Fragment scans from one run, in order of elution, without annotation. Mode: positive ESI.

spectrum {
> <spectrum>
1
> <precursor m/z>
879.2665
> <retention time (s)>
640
m/e;Int.
577.5184;250
578.5236;840
579.5265;1000
580.5294;228
603.5341;109
604.5389;446
605.5428;612
606.5455;152
}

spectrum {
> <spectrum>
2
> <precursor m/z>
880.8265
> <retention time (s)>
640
m/e;Int.
577.5173;77
578.5221;293
579.5253;474
580.5287;338
581.5306;145
603.5335;28
604.5379;141
605.5410;291
606.5425;229
607.5475;113
863.7859;19
878.8063;101
880.8137;1000
}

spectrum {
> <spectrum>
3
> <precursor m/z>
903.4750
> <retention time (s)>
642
m/e;Int.
265.2536;52
339.2904;36
575.5037;40
576.5071;49
577.5194;45
578.5225;58
601.5193;250
602.5227;289
603.5320;1000
604.5359;884
605.5518;277
606.1431;38
606.5513;271
629.5508;64
630.5546;105
886.7934;218
900.9233;50
}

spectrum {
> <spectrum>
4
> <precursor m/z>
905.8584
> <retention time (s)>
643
m/e;Int.
602.5217;92
603.5317;324
604.5375;743
605.5424;1000
606.5463;818
607.5561;99
608.5596;80
888.8002;86
}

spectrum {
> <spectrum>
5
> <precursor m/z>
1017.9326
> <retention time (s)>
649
m/e;Int.
369.3508;518
577.5169;34
589.5175;30
591.5333;197
593.5507;31
603.5331;101
617.5495;57
649.5918;18
890.8149;335
1017.9330;1000
}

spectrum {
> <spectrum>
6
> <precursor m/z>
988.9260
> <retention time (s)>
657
m/e;Int.
102.1290;55
618.5507;39
643.6082;39
653.5397;31
935.7976;1000
945.8608;256
971.8146;35
974.8290;63
974.9062;575
988.9218;218
}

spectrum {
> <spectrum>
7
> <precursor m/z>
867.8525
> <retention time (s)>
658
m/e;Int.
579.5362;508
580.5393;1000
}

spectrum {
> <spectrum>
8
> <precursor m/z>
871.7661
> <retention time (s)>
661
m/e;Int.
184.0721;7
537.5205;142
549.4823;6
563.5364;127
565.5526;27
577.5146;36
579.5352;15
589.5498;8
591.5673;27
601.5140;29
673.5839;43
819.7737;29
836.6100;52
836.8041;107
871.7693;1000
}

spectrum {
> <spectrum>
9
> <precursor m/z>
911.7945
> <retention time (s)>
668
m/e;Int.
577.5205;166
579.5335;35
605.5506;391
607.5660;277
633.5822;167
906.7636;108
906.8469;833
911.8042;1000
}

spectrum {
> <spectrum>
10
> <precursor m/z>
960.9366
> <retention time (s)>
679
m/e;Int.
575.5038;44
577.5203;133
589.5566;32
601.5192;71
603.5341;354
605.5495;161
617.5866;222
619.6019;396
631.5659;358
633.5808;444
643.6027;47
659.5963;174
661.6130;1000
663.6282;76
687.6277;170
899.8434;70
916.8680;224
943.8677;60
}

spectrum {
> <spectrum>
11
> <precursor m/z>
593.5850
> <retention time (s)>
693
m/e;Int.
57.0734;19
71.0876;15
85.1009;13
149.0223;122
176.0304;12
177.0069;28
177.0433;71
195.0152;59
195.0350;22
195.0549;94
209.0344;33
218.0328;13
219.0542;143
219.0762;26
219.0956;46
237.0631;40
237.0824;12
279.0926;189
279.1295;62
279.1631;19
309.3152;12
593.5889;1000
}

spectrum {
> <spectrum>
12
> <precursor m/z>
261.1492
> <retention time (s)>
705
m/e;Int.
98.9773;788
99.9784;434
116.9847;434
135.9967;329
140.0021;526
153.0078;322
158.0119;395
159.0135;533
176.0228;432
177.0047;303
177.0247;476
178.0095;304
178.0495;565
195.0181;1000
195.0569;303
196.0235;653
196.0581;410
200.0572;430
203.0648;309
219.0728;417
237.0647;368
242.9749;558
}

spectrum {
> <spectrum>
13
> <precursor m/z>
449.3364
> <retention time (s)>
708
m/e;Int.
59.0623;1000
149.0373;32
344.8968;37
364.8945;38
}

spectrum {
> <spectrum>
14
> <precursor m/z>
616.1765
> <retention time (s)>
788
m/e;Int.
102.1275;8
175.1313;6
291.2216;6
497.3821;6
498.1497;24
557.1633;155
599.4372;27
616.1766;1000
}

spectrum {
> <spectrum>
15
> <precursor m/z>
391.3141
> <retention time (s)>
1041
m/e;Int.
149.0238;1000
167.0340;117
279.1589;57
}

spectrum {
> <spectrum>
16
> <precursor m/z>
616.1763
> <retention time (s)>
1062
m/e;Int.
102.1279;23
117.0898;7
175.1319;12
233.1709;8
498.1452;19
557.1639;159
599.4356;55
616.1756;1000
}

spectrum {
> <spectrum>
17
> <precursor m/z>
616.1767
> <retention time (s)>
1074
m/e;Int.
175.1342;9
498.1479;18
557.1633;174
599.4261;10
616.1765;1000
}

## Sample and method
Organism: Mus musculus
Time: 10 months
Material: plasma
Treatment: maternal Western high-fat diet, no BPA
Dataset: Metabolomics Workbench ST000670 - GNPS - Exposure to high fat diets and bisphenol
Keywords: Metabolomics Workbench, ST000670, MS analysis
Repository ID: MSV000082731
